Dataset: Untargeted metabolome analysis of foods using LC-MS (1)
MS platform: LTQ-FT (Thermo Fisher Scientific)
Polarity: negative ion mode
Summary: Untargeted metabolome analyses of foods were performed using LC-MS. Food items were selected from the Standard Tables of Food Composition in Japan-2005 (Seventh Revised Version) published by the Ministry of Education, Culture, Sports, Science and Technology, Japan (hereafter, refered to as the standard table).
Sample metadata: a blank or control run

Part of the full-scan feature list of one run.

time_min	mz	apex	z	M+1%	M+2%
95.38	460.373	6.4e2	-	-	-
95.49	613.839	1.6e3	-	-	-
95.49	424.967	9.5e2	-	-	-
95.49	394.613	8.5e2	-	-	-
95.49	502.233	6.8e2	-	-	-
95.49	920.752	6.0e2	-	-	-
95.55	358.250	8.1e2	-	-	-
95.61	690.531	1.4e3	-	-	-
95.61	613.808	1.3e3	-	-	-
95.66	315.254	2.0e3	-	-	-
95.66	613.847	1.4e3	-	-	-
95.66	344.271	9.4e2	-	-	-
95.66	552.462	9.1e2	-	-	-
95.66	1348.938	8.0e2	-	-	-
95.66	424.973	7.8e2	-	-	-
95.66	1104.897	6.7e2	-	-	-
95.66	864.404	6.2e2	-	-	-
95.66	790.455	5.8e2	-	-	-
95.72	854.490	9.3e2	-	-	-
95.72	520.340	8.5e2	-	-	-
95.72	368.296	5.3e2	-	-	-
95.77	552.439	1.4e3	-	-	-
95.77	394.602	1.1e3	-	-	-
95.77	502.220	7.3e2	-	-	-
95.82	329.252	9.9e2	-	-	-
95.88	358.250	8.3e2	-	-	-
95.88	299.202	5.3e2	-	-	-
95.94	552.446	1.2e3	-	-	-
96.00	394.594	8.0e2	-	-	-
96.00	325.257	7.7e2	-	-	-
96.05	407.284	1.4e3	1	22	-
96.05	502.212	7.2e2	-	-	-
96.17	394.599	9.8e2	-	-	-
96.17	479.854	5.5e2	-	-	-
96.22	862.408	5.4e2	-	-	-
96.28	613.819	1.9e3	-	-	-
96.28	424.957	9.7e2	-	-	-
96.28	460.369	7.0e2	-	-	-
96.34	269.212	8.8e2	-	-	-
96.34	298.247	7.0e2	-	-	-
96.39	690.523	1.4e3	-	-	-
96.39	411.234	1.1e3	1	29	-
96.39	287.223	7.5e2	-	-	-
96.39	424.945	6.3e2	-	-	-
96.45	613.833	1.3e3	-	-	-
96.45	426.243	7.6e2	-	-	-
96.45	344.271	5.7e2	-	-	-
96.45	733.512	5.3e2	-	-	-
96.56	403.252	1.3e3	-	-	-
96.56	832.415	5.6e2	-	-	-
96.73	648.496	1.1e3	-	-	-
96.73	680.505	1.0e3	-	-	-
96.73	331.249	7.4e2	-	-	-
96.73	369.301	7.1e2	-	-	-
96.73	1033.843	6.4e2	-	-	-
96.73	675.451	6.1e2	-	-	-
96.79	690.533	1.9e3	-	-	-
96.79	613.799	1.1e3	-	-	-
96.79	597.493	8.2e2	-	-	-
96.79	679.483	7.4e2	-	-	-
96.79	789.159	6.9e2	-	-	-
96.79	615.503	6.1e2	-	-	-
96.79	394.585	5.3e2	-	-	-
96.84	565.446	7.3e2	-	-	-
96.90	339.216	1.3e3	-	-	-
96.90	643.461	1.2e3	1	54	-
96.90	412.156	6.2e2	-	-	-
96.95	661.472	9.4e2	-	-	-
96.95	665.504	7.5e2	-	-	-
97.01	629.482	1.2e3	1	60	-
97.01	409.262	6.6e2	-	-	-
97.07	408.269	1.7e3	-	-	-
97.07	789.202	1.4e3	-	-	-
97.07	552.447	1.3e3	-	-	-
97.07	394.606	1.2e3	-	-	-
97.07	424.959	1.1e3	-	-	-
97.07	920.730	8.8e2	-	-	-
97.07	502.224	8.0e2	-	-	-
97.13	241.181	9.8e2	-	-	-
97.13	634.517	7.1e2	-	-	-
97.13	454.274	5.8e2	-	-	-
97.24	331.249	7.9e2	-	-	-
97.24	460.379	5.3e2	-	-	-
97.35	789.190	1.4e3	-	-	-
97.35	1381.080	1.0e3	-	-	-
97.35	394.611	9.3e2	-	-	-
97.40	552.430	8.7e2	-	-	-
97.40	1104.859	8.7e2	-	-	-
97.46	1109.936	5.2e2	-	-	-
97.51	424.959	1.0e3	-	-	-
97.51	340.240	8.9e2	-	-	-
97.51	460.370	7.8e2	-	-	-
97.51	454.274	6.2e2	-	-	-
97.51	403.252	5.9e2	-	-	-
97.57	690.527	1.8e3	-	-	-
97.57	613.801	1.8e3	-	-	-
97.57	552.421	1.1e3	-	-	-
97.57	502.203	7.8e2	-	-	-
97.57	460.355	6.1e2	-	-	-
97.57	389.255	5.3e2	-	-	-
97.62	344.271	5.8e2	-	-	-
97.68	424.942	7.9e2	-	-	-
97.79	800.426	6.5e2	-	-	-
97.79	429.286	5.2e2	-	-	-
97.85	613.809	1.5e3	-	-	-
97.96	613.831	2.0e3	-	-	-
97.96	552.448	1.3e3	-	-	-
97.96	424.965	9.9e2	-	-	-
98.07	705.498	1.0e3	1	53	-
98.13	690.543	1.9e3	-	-	-
98.13	613.819	1.9e3	-	-	-
98.13	789.191	1.7e3	-	-	-
98.13	552.436	1.2e3	-	-	-
98.13	424.953	9.2e2	-	-	-
98.13	1104.845	8.1e2	-	-	-
98.13	460.363	7.5e2	-	-	-
98.19	502.213	8.2e2	-	-	-
98.19	769.478	5.8e2	-	-	-
98.24	552.466	1.5e3	-	-	-
98.24	737.507	1.4e3	1	42	-
98.29	723.108	1.3e3	1	37	55
98.29	750.127	1.1e3	1	58	36
98.29	358.250	5.7e2	-	-	-
98.35	520.340	9.3e2	-	-	-
98.35	737.489	8.5e2	-	-	-
98.35	344.271	5.9e2	-	-	-
98.41	424.959	1.1e3	-	-	-
98.41	361.278	6.8e2	-	-	-
98.47	312.172	1.4e3	-	-	-
98.47	329.234	1.3e3	-	-	-
98.47	557.333	7.6e2	-	-	-
98.52	424.968	9.4e2	-	-	-
98.52	460.381	7.7e2	-	-	-
98.52	502.231	7.4e2	-	-	-
98.52	197.191	5.5e2	-	-	-
98.58	920.720	9.2e2	-	-	-
98.58	490.130	5.7e2	-	-	-
98.63	225.223	1.5e3	-	-	-
98.63	424.964	1.1e3	-	-	-
98.63	394.613	1.1e3	-	-	-
98.63	1348.939	7.0e2	-	-	-
98.63	407.284	5.5e2	-	-	-
98.69	552.443	1.4e3	-	-	-
98.69	394.607	1.1e3	-	-	-
98.69	269.212	1.0e3	-	-	-
98.69	460.371	9.0e2	-	-	-
98.74	358.250	7.6e2	-	-	-
98.74	344.271	6.9e2	-	-	-
98.74	389.255	5.9e2	-	-	-
98.80	359.263	5.1e2	-	-	-
98.86	1109.879	5.4e2	-	-	-
98.91	454.275	8.4e2	-	-	-
99.03	520.341	1.3e3	-	-	-
99.03	818.435	5.5e2	-	-	-
99.08	690.519	1.9e3	-	-	-
99.08	789.164	1.4e3	-	-	-
99.08	394.588	1.0e3	-	-	-
99.08	460.352	7.9e2	-	-	-
99.08	1104.815	7.1e2	-	-	-
99.14	339.291	9.2e2	-	-	-
99.19	424.952	8.0e2	-	-	-
99.19	1348.939	7.7e2	-	-	-
99.25	613.815	1.6e3	-	-	-
99.36	613.807	1.9e3	-	-	-
99.36	552.427	1.3e3	-	-	-
99.42	424.946	8.1e2	-	-	-
99.42	605.177	5.3e2	-	-	-
99.48	298.247	1.4e3	-	-	-
99.53	677.549	9.3e2	-	-	-
99.64	502.201	8.1e2	-	-	-
99.64	460.354	7.0e2	-	-	-
99.64	359.262	5.6e2	-	-	-
99.70	447.065	8.7e2	1	48	-
99.70	267.144	6.7e2	-	-	-
99.70	426.243	6.2e2	-	-	-
99.76	424.930	1.0e3	-	-	-
99.76	373.046	5.8e2	-	-	-
99.81	780.463	1.6e3	-	-	-
99.81	1081.770	1.4e3	1	29	-
99.81	1089.801	1.3e3	1	43	-
99.81	524.194	1.1e3	-	-	-
99.81	620.182	9.7e2	-	-	-
99.81	790.492	9.2e2	1	49	-
99.81	826.448	7.2e2	-	-	-
99.81	602.171	6.6e2	-	-	-
99.81	822.462	5.2e2	-	-	-
99.81	836.479	5.2e2	-	-	-
100.08	424.952	1.3e3	-	-	-
100.08	394.598	1.2e3	-	-	-
100.13	443.302	1.1e3	-	-	-
100.13	502.220	1.0e3	-	-	-
100.13	279.233	9.8e2	-	-	-
100.13	403.216	7.7e2	-	-	-
100.13	470.217	6.6e2	-	-	-
100.13	303.218	5.5e2	-	-	-
100.18	331.249	1.5e3	-	-	-
100.18	464.276	6.9e2	-	-	-
100.18	612.303	5.9e2	-	-	-
100.22	1348.938	1.9e3	-	-	-
100.22	502.186	1.6e3	-	-	-
